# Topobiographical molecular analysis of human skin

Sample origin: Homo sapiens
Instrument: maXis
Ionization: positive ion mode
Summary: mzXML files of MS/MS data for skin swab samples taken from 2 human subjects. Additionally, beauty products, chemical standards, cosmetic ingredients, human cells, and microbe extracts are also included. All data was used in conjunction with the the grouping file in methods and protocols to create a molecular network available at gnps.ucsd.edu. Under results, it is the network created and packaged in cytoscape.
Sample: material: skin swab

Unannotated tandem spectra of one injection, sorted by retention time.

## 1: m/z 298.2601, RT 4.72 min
over 40%:
280.2616,177.0898
10 to 40%:
281.2628,262.2598,257.2454,127.1095,125.0990,117.0959,105.0338,95.0849

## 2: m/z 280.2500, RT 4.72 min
over 40%:
278.2422,262.2539,250.2537,248.2395,149.0202,136.0734
10 to 40%:
265.1426,205.0173,201.1584,149.0987

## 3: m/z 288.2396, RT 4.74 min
over 40%:
227.1987,106.0845
10 to 40%:
228.2006
up to 10%:
286.2777,218.0744,184.0824,183.1697,153.1311,113.0572,89.0821

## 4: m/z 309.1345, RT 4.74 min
over 40%:
277.1200,267.0991,235.0734,185.0935,165.0674,162.0650,147.0418,137.0587,133.0622,119.0450

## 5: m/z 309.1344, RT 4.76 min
over 40%:
277.1199,255.0992,235.0729,229.0842,185.0953,163.0752,162.0657,161.0581,137.0588,133.0632

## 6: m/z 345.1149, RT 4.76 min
over 40%:
163.0737,105.0333
10 to 40%:
164.0767
up to 10%:
343.1435,317.0790,309.1447,291.1998,143.0888,109.1027,95.0464

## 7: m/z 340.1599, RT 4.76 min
over 40%:
177.0889,163.0728
10 to 40%:
338.1076,105.0333
up to 10%:
337.1050,289.1867,241.1960,239.1010,177.0485,121.1009

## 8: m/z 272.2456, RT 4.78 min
over 40%:
254.2455
10 to 40%:
255.2487,224.2350
up to 10%:
236.2356,170.1956

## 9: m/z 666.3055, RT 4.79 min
over 40%:
649.3060,155.0688
10 to 40%:
650.3088,217.1046,173.0781,111.0428
up to 10%:
651.3125,156.0712,127.0741,101.0594

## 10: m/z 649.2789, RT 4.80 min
over 40%:
337.1027,155.0683
10 to 40%:
605.2780,334.2896,217.1038,173.0810,156.0749,149.0585,113.0570,111.0414

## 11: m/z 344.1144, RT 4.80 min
over 40%:
163.0736
10 to 40%:
164.0768,155.0684,105.0318
up to 10%:
342.2343,309.1996,291.1932,273.0613,240.2293,106.0337

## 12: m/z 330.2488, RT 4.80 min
over 40%:
149.0588,105.0328,104.0697
10 to 40%:
312.2508,150.0627,122.0803
up to 10%:
279.2296,273.1234,271.0769,105.0712

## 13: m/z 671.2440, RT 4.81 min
over 40%:
669.2708,331.2601,330.2628,163.0725
10 to 40%:
669.3746,621.3929,389.2040,315.1286,288.2915,220.0282

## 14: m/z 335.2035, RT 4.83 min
over 40%:
333.2032,319.2209,316.2830,150.0637
10 to 40%:
311.1839,295.1541,283.0160,273.2254,149.0575,105.0307

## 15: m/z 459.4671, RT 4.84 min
over 40%:
230.2465
10 to 40%:
457.3172,423.2386,300.2688
up to 10%:
364.1609,317.1251,291.2019,261.1108,212.2304,149.1350

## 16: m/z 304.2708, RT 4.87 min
over 40%:
286.2719,268.2619
10 to 40%:
287.2733,269.2627,256.2622,238.2488
up to 10%:
267.1903,251.2343,250.2517,121.0981

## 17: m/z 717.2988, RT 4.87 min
over 40%:
607.3531,407.6560,369.8854,363.1220,349.7191,309.1599,304.2812,281.8298,224.2357,191.1331

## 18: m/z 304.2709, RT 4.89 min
over 40%:
286.2726,268.2622
10 to 40%:
287.2771,269.2618,113.0570
up to 10%:
257.2675,256.2622,242.2479,238.2490,111.1166

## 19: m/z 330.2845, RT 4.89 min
over 40%:
294.2759,149.0580
10 to 40%:
105.0318,98.9807
up to 10%:
312.2910,279.2318,265.2128,174.9884,150.0630,131.0804

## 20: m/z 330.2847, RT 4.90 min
over 40%:
149.0583
10 to 40%:
294.2763,150.0604,105.0323
up to 10%:
312.2875,295.2813,277.2472,264.2671,133.0819

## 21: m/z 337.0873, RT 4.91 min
over 40%:
335.2157
10 to 40%:
321.3057,318.2092,261.1915,244.1133,163.0615,163.0412,151.1080,121.1009,109.1006

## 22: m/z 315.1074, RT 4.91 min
over 40%:
149.0579
10 to 40%:
177.0900,106.0477,105.0321
up to 10%:
298.2691,243.1978,213.0914,209.1540,201.1510,123.1145

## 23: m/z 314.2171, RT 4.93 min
over 40%:
149.0585
10 to 40%:
298.2721,280.2638,177.0889,171.0990,105.0311
up to 10%:
262.2481,211.1340,191.1794,133.1002

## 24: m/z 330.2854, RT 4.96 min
over 40%:
294.2767,149.0582
10 to 40%:
295.2814,264.2650,150.0610,105.0308
up to 10%:
313.2877,312.2864,265.2711,211.2042

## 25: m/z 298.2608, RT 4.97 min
over 40%:
280.2616
10 to 40%:
281.2630,258.2481,257.2448,239.1541,177.0920,163.0754,109.0996,105.0322
up to 10%:
138.9877

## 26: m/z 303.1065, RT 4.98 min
over 40%:
284.2414,265.2137,264.1334,181.0870,163.0768,149.0937,149.0597,133.0246,110.9985,106.0631

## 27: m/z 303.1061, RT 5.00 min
over 40%:
301.1359,287.2018,243.0926,171.0476,151.1081,105.0684,91.0519
10 to 40%:
181.0864,127.0780,113.0562

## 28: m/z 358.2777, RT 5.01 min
over 40%:
163.0737,105.0328
up to 10%:
356.2755,340.2804,322.2654,319.1358,242.0615,164.0758,106.0366,104.0661

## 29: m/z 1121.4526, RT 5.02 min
over 40%:
1008.4856,963.2800,887.3957,438.1147,433.2049,374.2001,188.1155,177.0510,108.0608,95.0485

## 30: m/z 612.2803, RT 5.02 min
over 40%:
610.2679,609.3384,453.2409,369.2209,366.1383,365.1320,352.2076,262.1181,227.1272,135.1173

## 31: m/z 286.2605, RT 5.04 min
over 40%:
268.2625
10 to 40%:
269.2634,250.2470
up to 10%:
251.2568,239.2509,238.2539

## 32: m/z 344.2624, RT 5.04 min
over 40%:
163.0737,105.0317
10 to 40%:
164.0769
up to 10%:
293.2514,251.1092,227.1301,217.1946,192.0378,187.1296,163.0058

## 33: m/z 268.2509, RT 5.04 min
over 40%:
251.1937,250.2501,238.2504,229.2112,155.1090
10 to 40%:
251.2512,207.9455,153.1287,134.9612,112.0821

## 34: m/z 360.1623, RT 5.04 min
over 40%:
163.0740
10 to 40%:
340.2820,164.0770,105.0321
up to 10%:
358.2911

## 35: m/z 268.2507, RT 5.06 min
over 40%:
250.2479,239.2548,238.2511,211.1138,141.1241,139.0158,91.0576
10 to 40%:
185.0926,184.0905,142.1297

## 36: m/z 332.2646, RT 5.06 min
over 40%:
149.0583
10 to 40%:
150.0624,105.0312,104.0692
up to 10%:
330.3011,280.2301,279.2295,122.0804,106.0325,105.9772

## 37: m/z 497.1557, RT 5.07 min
over 40%:
261.1104
10 to 40%:
494.3185,374.1765,341.3118,323.2152,277.2294,224.0988,203.1057,127.0667,119.0856

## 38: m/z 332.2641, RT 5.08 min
over 40%:
149.0585
10 to 40%:
150.0614,106.0329,105.0326,104.0678
up to 10%:
314.2636,313.2036,309.2193,295.2770,131.0849

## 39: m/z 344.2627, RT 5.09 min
over 40%:
163.0736,105.0323
10 to 40%:
326.2665,164.0766,155.1030,106.0356,105.0704,104.0709
up to 10%:
147.1154,122.0844

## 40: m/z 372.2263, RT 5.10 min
over 40%:
357.2114,356.2094
10 to 40%:
370.2933,370.2344,340.1750,331.1988,313.1631,251.1541,201.0848,105.0316

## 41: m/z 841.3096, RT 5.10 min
over 40%:
700.3371,528.3159,430.7379,422.2022,365.2216,343.1359,332.2727,167.0897,131.0849,129.0668

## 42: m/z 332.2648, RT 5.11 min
over 40%:
149.0579,104.0694
10 to 40%:
314.2664,122.0804
up to 10%:
315.2697,150.0607,105.0731,105.0321

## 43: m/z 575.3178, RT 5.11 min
over 40%:
557.3315,539.3183,415.2295,387.2349,365.1300,337.1029,245.1357,227.1276
10 to 40%:
369.2252,261.1053

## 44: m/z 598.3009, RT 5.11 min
over 40%:
596.3370,583.3104,565.3810,545.3781,365.1320,343.1521,286.2425,171.0994,163.0709,149.0936

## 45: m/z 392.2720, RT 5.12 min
over 40%:
297.1657,156.0765,135.0432,121.0637,110.0699
10 to 40%:
374.2769,347.1722,182.9699,118.9359,94.0450

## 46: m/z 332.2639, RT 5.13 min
over 40%:
149.0582
10 to 40%:
314.2654,269.2627,150.0623,122.0795,105.0326,104.0696
up to 10%:
330.3152,268.2640,105.0731

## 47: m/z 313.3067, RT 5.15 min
over 40%:
149.0580
10 to 40%:
311.2213,269.2670,268.2623,177.0878,150.0621,105.0312
up to 10%:
295.2795,277.1751,151.1056

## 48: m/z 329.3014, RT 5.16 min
over 40%:
149.0586
10 to 40%:
279.2296,268.2610,105.0320
up to 10%:
310.1360,269.2661,231.1143,205.2021,177.0379,169.1520

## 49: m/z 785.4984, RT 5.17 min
over 40%:
371.3258,268.2617
10 to 40%:
372.3286,269.2639

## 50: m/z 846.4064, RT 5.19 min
over 40%:
437.1924,416.2107,415.2093,119.0843
10 to 40%:
843.3433,432.2363,417.2102,135.0786,120.0862
up to 10%:
433.2437

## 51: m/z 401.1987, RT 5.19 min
over 40%:
201.1107,111.0414
10 to 40%:
296.3026,291.1949,273.1666,257.0948,183.0983,167.1077,105.0764,101.0573

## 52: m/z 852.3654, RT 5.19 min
over 40%:
437.1905
10 to 40%:
440.2083,439.2202,438.1923,288.2514,259.0911,192.9505,180.0023
up to 10%:
369.1949,163.0792

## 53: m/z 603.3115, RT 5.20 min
over 40%:
585.3248,415.2305,227.1265
10 to 40%:
586.3271,568.3173,567.3135,416.2341,398.2237,397.2217,365.1339

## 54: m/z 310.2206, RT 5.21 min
over 40%:
308.2950,293.0979,291.1932,280.1467,268.2596,245.1850,227.0578,207.1343,129.0691
10 to 40%:
95.0502

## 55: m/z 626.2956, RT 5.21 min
over 40%:
609.3242,485.1939,338.1071,337.1026,308.1294,289.1764,225.1595,194.1233,154.9371,112.0840

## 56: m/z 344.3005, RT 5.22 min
over 40%:
308.2936
10 to 40%:
309.2952,278.2830,163.0746
up to 10%:
326.3015,225.2195,164.0766,105.0317

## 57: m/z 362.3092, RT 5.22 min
over 40%:
344.3126,163.0732,105.0319
10 to 40%:
345.3175,326.3028,164.0773
up to 10%:
346.3101,342.2991,321.1018,308.2958

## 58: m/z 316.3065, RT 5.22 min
over 40%:
177.0888,149.0585
10 to 40%:
178.0922,150.0634,106.0822,105.0332
up to 10%:
308.8208,275.0455,271.1391,106.0344

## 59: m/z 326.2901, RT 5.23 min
over 40%:
308.2907
10 to 40%:
324.1671,309.2958,303.2802,291.1908,285.2754,207.1461,177.0864,95.0851
up to 10%:
306.2745

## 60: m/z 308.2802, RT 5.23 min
over 40%:
306.2798,291.1964,290.2773,278.2843
10 to 40%:
295.0856,280.1267,261.0983,190.0782,120.0777,105.0327

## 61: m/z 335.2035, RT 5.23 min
over 40%:
333.2063,167.1077,151.0640,150.0611,149.0585,147.1144
10 to 40%:
293.0536,135.0686,106.0365,105.0325

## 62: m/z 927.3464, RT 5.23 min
over 40%:
923.0036,635.5621,532.3726,526.5079,345.3176,344.3127,305.1841,247.1430,222.9662,222.1357

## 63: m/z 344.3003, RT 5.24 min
over 40%:
308.2926,163.0740
10 to 40%:
326.3014,309.2957,278.2818,105.0323
up to 10%:
291.2676,225.2197,164.0769

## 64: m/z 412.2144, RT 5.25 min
over 40%:
177.0894
10 to 40%:
273.1677,178.0929,105.0321
up to 10%:
377.1938,201.1098

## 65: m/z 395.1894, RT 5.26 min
over 40%:
177.0895
10 to 40%:
273.1668,105.0324
up to 10%:
377.1933,201.1098,178.0927

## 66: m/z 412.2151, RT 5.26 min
over 40%:
177.0897
10 to 40%:
178.0928,105.0323
up to 10%:
377.1933,273.1679,201.1102

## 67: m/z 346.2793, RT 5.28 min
over 40%:
122.0801,104.0700
10 to 40%:
328.2800,326.2999,313.2161,308.2881,164.0778,163.0742,105.0323
up to 10%:
167.1078

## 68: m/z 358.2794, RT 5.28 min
over 40%:
163.0734,104.0694
10 to 40%:
340.2841,164.0791,122.0792,105.0315
up to 10%:
356.2809,341.2888,293.1320,106.0335

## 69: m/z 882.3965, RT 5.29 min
over 40%:
865.4009,217.1047,155.0681
10 to 40%:
866.4108,218.1103,173.0782,156.0738,129.0532,127.0712,111.0417

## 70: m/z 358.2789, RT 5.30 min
over 40%:
163.0739
10 to 40%:
105.0320,104.0691
up to 10%:
356.2708,340.2823,211.0907,164.0773

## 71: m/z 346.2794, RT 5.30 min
over 40%:
328.2823,104.0681
10 to 40%:
344.3113,344.2220,293.2411,164.0747,163.0728,122.0799
up to 10%:
161.9920,103.9242

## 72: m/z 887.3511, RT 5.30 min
over 40%:
884.4326,866.4142,679.7352,672.2966,328.1631,316.3133,282.2773,261.1563,177.0961,155.0681

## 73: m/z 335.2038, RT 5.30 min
over 40%:
333.3138,333.2050,332.3166,150.0625,149.0579,105.0328
10 to 40%:
314.3084,299.0642,129.0669,106.0382

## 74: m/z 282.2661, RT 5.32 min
over 40%:
264.2667,253.2711,252.2657
10 to 40%:
265.2659,225.1298,174.1558,149.1253,111.1180,111.0802,91.0527

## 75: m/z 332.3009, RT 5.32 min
over 40%:
149.0583
10 to 40%:
314.3008,296.2938,150.0622,105.0318
up to 10%:
315.3006,313.2163,191.1735,106.0352

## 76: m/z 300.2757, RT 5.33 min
over 40%:
282.2769
10 to 40%:
283.2782,252.2652
up to 10%:
284.2859,265.2722,265.2482,264.2646,257.2441,177.0875,111.1138

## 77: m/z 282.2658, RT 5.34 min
over 40%:
280.2334,280.0836,266.2806,261.2399,225.1089,223.1029,215.1162,160.9865,140.0468,135.1149

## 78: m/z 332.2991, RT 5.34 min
over 40%:
149.0588
10 to 40%:
150.0601,105.0320
up to 10%:
330.3048,314.3064,151.0690

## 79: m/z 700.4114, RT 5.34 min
over 40%:
358.2925
10 to 40%:
359.2958,343.1559,163.0742
up to 10%:
361.3021,337.1048,320.0491,149.1398,105.0315,104.0690

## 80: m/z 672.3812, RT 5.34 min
over 40%:
358.2921
10 to 40%:
359.2962,343.1536,163.0731,149.0580,105.0321
up to 10%:
639.3425,469.2414,415.2313,337.1057

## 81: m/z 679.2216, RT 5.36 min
over 40%:
365.1349,337.1025
10 to 40%:
366.1369,338.1061
up to 10%:
363.3234,362.3224

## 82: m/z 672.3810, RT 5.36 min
over 40%:
358.2927,163.0740
10 to 40%:
362.3271,359.2964,343.1510,315.1212,149.0578,105.0329,104.0688
up to 10%:
164.0764

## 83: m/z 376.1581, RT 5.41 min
over 40%:
149.0585
10 to 40%:
150.0610,105.0320
up to 10%:
337.1060

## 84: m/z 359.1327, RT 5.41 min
over 40%:
163.0742,149.0583,105.0324
10 to 40%:
164.0781,150.0618

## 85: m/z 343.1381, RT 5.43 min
over 40%:
163.0738
10 to 40%:
149.0567,105.0321
up to 10%:
164.0762,155.1031,106.0338

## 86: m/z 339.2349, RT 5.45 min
over 40%:
337.1041
up to 10%:
163.0729,106.0502

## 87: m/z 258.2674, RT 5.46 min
over 40%:
240.2666,189.1077,163.0737,105.0330,103.0747
10 to 40%:
216.0972,165.1322,153.1262,133.0843,95.0852

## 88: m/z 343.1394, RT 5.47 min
over 40%:
163.0737,105.0319
10 to 40%:
164.0784
up to 10%:
282.2774,249.1497,214.0416,195.0553,159.0375,155.1056,112.0547

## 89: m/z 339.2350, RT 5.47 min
over 40%:
337.1046

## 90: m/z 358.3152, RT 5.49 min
over 40%:
163.0738
10 to 40%:
322.3098,105.0324
up to 10%:
323.3073,292.2945,164.0764

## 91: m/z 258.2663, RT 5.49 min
over 40%:
163.0739
10 to 40%:
256.2733,215.1395,200.0319,189.0463,167.9905,167.0281,164.0760,106.0386,105.0358

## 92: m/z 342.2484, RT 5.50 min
over 40%:
163.0742
10 to 40%:
237.2168,164.0789,106.0476,105.0317
up to 10%:
340.2792,327.0727,282.2820,219.2065,135.1148

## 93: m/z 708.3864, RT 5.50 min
over 40%:
673.3773,601.3146,365.1357,273.1678,111.0436
10 to 40%:
674.3835,473.2751,401.2172,201.1094,129.0535

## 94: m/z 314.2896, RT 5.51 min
over 40%:
296.2924,149.0582
10 to 40%:
297.2944,177.0904,150.0607,105.0323
up to 10%:
299.0549,298.3007,266.2826,109.1000

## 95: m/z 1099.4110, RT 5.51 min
over 40%:
1095.4700,1094.5168,919.3983,859.3682,799.3524,679.3092,620.2913,537.2834,237.1253,231.1143

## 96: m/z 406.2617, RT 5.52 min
over 40%:
371.2419
10 to 40%:
382.1515,372.2443,365.1320,272.1190,245.1365,227.1245,201.1464,124.9688
up to 10%:
192.0514

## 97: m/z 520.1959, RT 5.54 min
over 40%:
293.0999,149.0589
10 to 40%:
295.1088,294.1059,194.0871,163.0752,105.0317
up to 10%:
517.3055,193.0841,95.0077

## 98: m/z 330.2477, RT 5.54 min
over 40%:
149.0583
10 to 40%:
150.0624,105.0320
up to 10%:
312.2465,295.2241,292.1935,237.2234,106.0479

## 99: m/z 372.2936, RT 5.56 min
over 40%:
104.0692
10 to 40%:
354.3004,295.2258,291.2019,289.1800,269.2678,149.0558,131.0827,129.0895,94.0740

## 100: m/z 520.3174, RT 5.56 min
over 40%:
184.0709
10 to 40%:
517.2927,501.3359,323.1903,193.0849,185.0727,163.0732,149.0555,124.9972,105.0309

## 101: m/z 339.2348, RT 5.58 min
over 40%:
337.1018
up to 10%:
337.2329,321.2308,310.6998,305.1145,253.1116,241.1928,230.0937,163.0755,149.0936

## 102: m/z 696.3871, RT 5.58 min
over 40%:
355.2847,337.2683,263.2339
10 to 40%:
661.3931,356.2847,295.6835,245.2257,163.1452,163.0581,145.0503

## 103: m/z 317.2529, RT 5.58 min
over 40%:
149.0578,105.0316
10 to 40%:
297.2953,279.1758,263.2261,253.2479,245.2242,203.1792,177.0893,150.0597

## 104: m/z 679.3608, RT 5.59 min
over 40%:
365.1338,337.1002,263.2368
10 to 40%:
366.1375,355.2813,338.1078,337.2686,264.2389
up to 10%:
356.2876,245.2228

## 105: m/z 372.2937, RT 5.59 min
over 40%:
104.0688
10 to 40%:
354.2965,337.2431,335.2562,282.2787,220.0928,199.1357,177.0854,149.0567,122.0809

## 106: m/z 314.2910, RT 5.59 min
over 40%:
296.2910,149.0578
10 to 40%:
297.2985,266.2851,177.0896,150.0595,105.0333
up to 10%:
295.2324,278.2829,121.0986

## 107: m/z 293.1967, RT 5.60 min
over 40%:
275.2009,223.1284,211.1368,205.1165,129.0442,121.0877,111.0801,107.0790,96.0530,95.0502

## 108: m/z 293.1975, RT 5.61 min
over 40%:
151.1100
10 to 40%:
291.1906,275.1988,248.2058,247.2046,187.1186,177.1252,152.1152,135.1178,119.0877

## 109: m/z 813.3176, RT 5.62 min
over 40%:
757.4922,573.2633,556.1422,503.2806,407.3069,338.1055,311.1964,251.1800,153.0892,131.0826

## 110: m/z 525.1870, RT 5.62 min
over 40%:
523.5287,523.3121,471.3418,384.2541,365.1306,363.2508,262.1036,248.1463,207.0203,182.0889

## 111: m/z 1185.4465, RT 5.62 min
over 40%:
1182.5309,1181.5470,1180.5410,1125.4691,1066.4736,1065.4561,945.4096,825.3757,383.2387,95.0472

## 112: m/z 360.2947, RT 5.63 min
over 40%:
163.0742,104.0694
10 to 40%:
342.2984,164.0774,122.0797,105.0314
up to 10%:
105.0727

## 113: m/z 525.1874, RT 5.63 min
over 40%:
473.7197,473.2049,461.2454,460.2382,365.1365,261.1594,209.0649,135.1171,109.0985,105.0296

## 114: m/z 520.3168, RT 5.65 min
over 40%:
184.0706,124.9975,104.1051
10 to 40%:
503.3279,502.3273,195.0607,185.0769,163.0735,117.0880,105.0332

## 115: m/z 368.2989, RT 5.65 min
over 40%:
366.1386,307.2598
10 to 40%:
365.1429,106.0870
up to 10%:
313.2458,308.2655,303.1798,215.0985,141.1098,136.0848

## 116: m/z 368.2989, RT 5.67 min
over 40%:
366.1376,307.2599
10 to 40%:
365.1382,331.2604,308.2640,277.2115,115.0779,106.0836
up to 10%:
191.0663,105.0357

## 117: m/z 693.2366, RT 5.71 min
over 40%:
365.1340,351.1185
10 to 40%:
367.1360,366.1358,365.1975,353.1159,352.1234
up to 10%:
594.3271,159.0600,131.0895

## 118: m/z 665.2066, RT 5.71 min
over 40%:
351.1191,337.1029
10 to 40%:
365.1358,353.1284,352.1198,338.1049
up to 10%:
663.4266,663.3684,354.1305,181.0523
